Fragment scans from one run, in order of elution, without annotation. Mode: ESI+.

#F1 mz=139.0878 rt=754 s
80.0497=750
94.0623=545
95.0627=568
116.9678=1000
120.0684=659
121.0703=909

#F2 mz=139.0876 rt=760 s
97.0747=293
116.9691=747
122.0728=307
139.0911=1000

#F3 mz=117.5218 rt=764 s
74.9293=1000
75.0541=1000

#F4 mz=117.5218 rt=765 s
76.9295=1000

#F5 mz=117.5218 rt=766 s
94.9432=781
97.0075=1000

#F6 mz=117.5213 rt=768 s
76.9314=577
94.9425=1000
102.9429=769
115.1412=923

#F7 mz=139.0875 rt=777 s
99.0649=101
109.9837=207
115.9611=168
116.9710=352
122.0582=179
123.0542=179
134.9805=168
139.0864=1000

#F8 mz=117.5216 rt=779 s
74.9374=320
75.0532=1000
94.9441=205
115.9639=282

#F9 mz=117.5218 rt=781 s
76.9305=1000

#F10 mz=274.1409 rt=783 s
90.9714=76
107.9660=224
133.8984=108
140.0361=85
144.0710=81
144.0862=99
187.0809=94
196.1424=112
202.0829=161
231.2539=99
232.1800=103
241.1142=103
256.0911=72
256.1328=327
256.7277=76
257.1319=108
272.1875=72
274.1384=1000

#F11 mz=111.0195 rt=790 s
78.9993=59
88.0030=843
96.9872=78
97.0082=866
97.0429=131
98.0038=101
100.0129=203
101.0069=75
106.0133=1000
107.0036=118
109.0148=291
111.0194=300

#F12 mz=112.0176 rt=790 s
78.9986=49
88.0039=172
88.9994=149
89.0504=55
97.0087=1000
97.0822=36
98.0066=291
100.0128=76
105.9775=34
106.0129=541
107.0118=161
107.0722=28
108.9999=31
109.0170=46
110.0117=93

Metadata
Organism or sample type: Citrus sinensis
Mass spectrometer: maXis 4G
Preparation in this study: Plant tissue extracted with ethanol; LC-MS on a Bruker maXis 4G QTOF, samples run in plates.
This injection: strain: Temple; genotype: rootstock: Cleopatra Mandarin; hlb disease rating: 3; material: Roots
Dataset: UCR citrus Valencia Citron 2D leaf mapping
